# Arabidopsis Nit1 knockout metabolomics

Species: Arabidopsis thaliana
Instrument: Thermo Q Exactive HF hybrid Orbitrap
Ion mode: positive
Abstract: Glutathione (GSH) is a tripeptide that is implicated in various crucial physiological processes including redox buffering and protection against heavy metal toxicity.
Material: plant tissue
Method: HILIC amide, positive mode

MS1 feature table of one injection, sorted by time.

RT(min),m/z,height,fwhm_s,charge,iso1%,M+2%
5.59,127.123,4.6e6,2,-,-,-
5.59,374.077,5.6e5,4,-,-,-
5.61,287.111,2.0e6,4,1,13,-
5.61,214.080,6.8e5,9,-,-,-
5.61,69.290,6.7e5,4,-,-,-
5.62,163.133,2.1e6,28,-,-,-
5.62,303.085,1.4e6,4,1,15,-
5.62,229.107,1.0e6,4,1,21,-
5.62,214.078,8.4e5,29,-,-,-
5.62,214.102,7.5e5,14,-,-,-
5.62,145.050,7.1e5,4,-,-,-
5.62,77.039,6.4e5,10,-,-,-
5.62,368.192,2.4e6,3,1,16,-
5.63,120.102,1.2e6,3,-,-,-
5.64,102.128,2.6e6,8,-,-,-
5.64,190.098,2.6e6,3,1,9,-
5.64,556.240,1.7e6,4,1,32,5
5.64,577.169,7.8e5,4,1,30,15
5.64,561.195,7.7e5,3,1,27,-
5.65,379.143,2.4e6,3,1,16,4
5.66,219.153,2.3e6,3,1,13,-
5.66,134.118,7.7e5,5,-,-,-
5.66,268.104,8.3e5,3,-,-,-
5.66,430.157,7.3e5,3,1,20,-
5.68,223.094,7.8e5,2,-,-,-
5.68,452.130,6.1e5,3,1,30,-
5.69,466.294,4.4e6,4,1,24,3
5.69,495.163,1.5e6,2,-,-,-
5.69,479.190,1.1e6,2,1,24,-
5.69,511.159,1.1e6,2,1,26,-
5.69,115.087,8.6e5,3,-,-,-
5.69,111.092,8.2e5,3,-,-,-
5.69,614.245,6.1e5,3,1,35,-
5.69,527.138,5.6e5,3,-,-,-
5.69,388.161,7.7e5,3,1,17,-
5.70,457.208,2.9e6,6,1,25,4
5.70,118.065,1.8e6,6,-,-,-
5.70,103.062,1.1e6,2,-,-,-
5.70,191.143,9.4e5,3,1,16,-
5.70,490.229,7.2e5,4,1,29,-
5.70,439.197,6.6e5,3,-,-,-
5.71,120.102,3.1e6,5,1,5,-
5.71,414.140,1.7e6,3,1,23,-
5.71,516.181,7.3e5,4,1,31,-
5.71,237.113,6.3e5,4,-,-,-
5.71,436.224,5.7e5,2,-,-,-
5.72,114.066,6.2e5,3,-,-,-
5.72,454.229,1.1e6,3,-,-,-
5.72,340.079,7.8e5,5,-,-,-
5.73,147.077,1.8e6,4,1,6,-
5.73,398.203,8.6e5,3,-,-,-
5.73,456.114,6.6e5,3,-,-,-
5.74,616.087,3.6e6,3,1,22,22
5.74,114.037,3.1e6,2,1,3,-
5.74,163.040,2.8e6,3,-,-,-
5.74,82.065,2.0e6,3,-,-,-
5.74,422.061,1.9e6,3,1,16,13
5.74,130.069,1.3e6,3,-,-,-
5.74,294.101,1.3e6,3,1,7,-
5.74,309.083,1.1e6,3,-,-,-
5.74,87.026,1.1e6,3,-,-,-
5.74,81.022,9.4e5,3,-,-,-
5.74,178.036,9.0e5,3,-,-,-
5.74,212.059,8.4e5,3,-,-,-
5.74,504.158,8.2e5,4,1,25,-
5.74,85.524,8.1e5,3,-,-,-
5.74,209.154,6.5e5,5,-,-,-
5.74,81.023,6.3e5,3,-,-,-
5.74,291.072,6.3e5,2,-,-,-
5.74,103.058,6.1e5,3,-,-,-
5.74,97.011,5.9e5,2,-,-,-
5.75,160.076,1.2e6,4,1,8,29
5.75,92.037,9.4e5,8,-,-,-
5.76,272.113,3.8e6,3,1,13,-
5.76,113.071,1.7e6,3,-,-,-
5.76,119.016,1.1e6,8,-,-,-
5.77,137.027,4.3e6,8,1,5,6
5.79,366.176,2.9e6,3,1,16,-
5.79,119.053,1.4e6,2,-,-,-
5.79,597.489,5.7e5,2,-,-,-
5.79,388.146,4.6e6,3,1,16,7
5.79,387.126,2.5e6,3,1,15,7
5.79,118.065,1.9e6,6,-,-,-
5.79,365.071,1.9e6,3,1,16,-
5.79,401.142,1.8e6,3,-,-,-
5.79,181.035,1.7e6,3,-,-,-
5.79,85.770,8.0e5,3,-,-,-
5.79,235.119,7.2e5,2,-,-,-
5.79,133.080,7.1e5,3,-,-,-
5.80,404.156,4.1e6,3,1,21,-
5.80,575.505,3.3e6,3,1,43,9
5.80,276.135,2.1e6,3,1,17,-
5.80,225.076,2.0e6,3,1,9,-
5.80,381.044,1.5e6,3,1,15,12
5.80,852.560,1.4e6,3,1,45,15
5.80,835.534,8.1e5,3,1,48,13
5.81,573.489,5.4e6,3,1,40,-
5.81,850.545,2.4e6,3,1,48,-
5.81,631.277,1.7e6,3,1,33,14
5.81,470.287,1.2e6,3,1,18,-
5.81,833.519,1.2e6,3,1,56,-
5.81,334.156,6.2e5,3,1,29,-
5.82,338.124,1.4e6,3,1,18,-
5.82,355.118,1.3e6,3,1,19,-
5.82,277.122,1.2e6,3,1,15,-
5.82,499.169,7.4e5,2,-,-,-
5.82,571.360,6.7e5,3,1,27,-
5.82,263.179,6.3e5,3,1,9,-
5.82,205.123,5.9e5,3,-,-,-
5.82,490.229,5.8e5,3,1,24,-
5.83,152.074,1.8e6,3,-,-,-
5.83,538.131,1.5e6,3,1,30,12
5.83,500.177,1.4e6,3,1,20,-
5.83,226.108,8.6e5,3,1,11,5
5.83,116.071,7.6e5,77,-,-,-
5.83,130.065,7.2e5,3,-,-,-
5.84,161.092,3.4e6,2,1,8,-
5.84,144.066,1.2e6,2,-,-,-
5.84,522.159,9.6e5,3,1,22,-
5.84,112.051,6.3e5,3,-,-,-
5.84,214.102,6.0e5,11,-,-,-
5.85,312.108,7.1e5,4,1,16,-
5.86,102.128,2.1e6,8,-,-,-
5.86,163.133,2.0e6,14,-,-,-
5.86,380.098,6.2e5,4,1,16,-
5.87,339.072,6.4e5,4,-,-,-
5.88,134.064,1.4e6,2,-,-,-
5.89,172.097,1.5e6,4,1,11,-
5.89,314.092,1.1e6,3,-,-,-
5.89,339.108,8.7e5,3,-,-,-
5.89,214.080,6.6e5,8,-,-,-
5.89,379.079,1.0e6,3,1,18,-
5.89,363.105,6.2e5,3,1,14,-
5.90,617.149,1.2e6,3,1,35,-
5.90,633.123,1.1e6,3,-,-,-
5.90,111.092,8.4e5,18,1,7,-
5.90,310.078,7.7e5,3,-,-,-
5.90,60.056,6.2e5,9,-,-,-
5.91,88.076,3.7e6,3,-,-,-
5.91,358.150,2.1e6,4,1,17,-
5.92,158.081,3.0e6,14,-,-,-
5.92,66.128,1.1e6,3,-,-,-
5.93,552.208,3.0e6,3,1,29,8
5.93,433.114,2.7e6,3,1,25,4
5.93,287.055,1.1e6,3,1,20,-
5.93,398.185,3.5e6,3,1,20,-
5.93,102.128,2.0e6,11,-,-,-
5.93,144.982,1.9e6,36,1,4,48
5.93,148.061,1.4e6,5,-,-,-
5.93,573.138,7.2e5,2,1,19,-
5.93,236.132,6.2e5,2,-,-,-
5.93,106.050,6.2e5,37,-,-,-
5.94,703.149,5.1e6,4,1,32,9
5.94,719.123,1.7e6,4,1,35,14
5.94,385.125,1.6e6,11,1,17,-
5.94,409.090,9.9e5,3,-,-,-
5.94,342.104,7.1e5,3,-,-,-
5.94,393.116,5.7e5,3,-,-,-
5.95,219.116,3.1e6,3,1,8,-
5.96,354.176,4.1e6,3,1,14,-
5.96,340.079,2.8e6,3,-,-,-
5.96,91.054,2.3e6,5,-,-,-
5.96,179.071,7.9e5,4,-,-,-
5.96,77.039,6.1e5,13,-,-,-
5.96,147.044,4.5e6,5,1,9,-
5.97,119.049,1.9e6,3,1,10,-
5.97,344.103,1.6e6,2,-,-,-
5.97,165.058,1.4e6,3,-,-,-
5.97,147.048,1.3e6,3,-,-,-
5.97,499.148,8.4e5,2,-,-,-
5.97,323.077,7.7e5,4,-,-,-
5.97,437.079,6.6e5,2,-,-,-
5.98,381.112,3.0e6,3,1,20,-
5.98,500.155,2.9e6,2,1,29,-
5.98,366.101,1.7e6,2,-,-,-
5.98,312.108,1.7e6,3,1,19,-
5.98,365.093,1.6e6,2,-,-,-
5.98,350.087,1.4e6,3,-,-,-
5.98,246.124,1.3e6,3,-,-,-
5.98,380.104,1.2e6,2,-,-,-
5.98,558.191,1.2e6,2,-,-,-
5.98,219.059,1.1e6,3,-,-,-
5.98,92.037,9.8e5,2,-,-,-
5.98,396.138,8.5e5,2,-,-,-
5.98,132.081,7.4e5,2,-,-,-
5.98,367.115,7.0e5,3,-,-,-
5.98,171.092,6.7e5,3,-,-,-
5.98,99.781,5.7e5,2,-,-,-
5.98,496.106,2.3e6,2,1,25,-
5.98,479.080,2.0e6,2,-,-,-
5.98,236.140,1.3e6,3,-,-,-
5.98,99.778,7.5e5,2,-,-,-
5.99,448.203,1.3e6,2,-,-,-
6.00,207.050,4.6e6,2,-,-,-
6.00,418.192,3.5e6,2,1,27,-
6.00,299.070,2.8e6,3,1,14,-
6.00,528.181,1.5e6,2,-,-,-
6.00,190.056,1.2e6,3,-,-,-
6.00,117.057,1.2e6,3,-,-,-
6.00,366.128,9.1e5,2,-,-,-
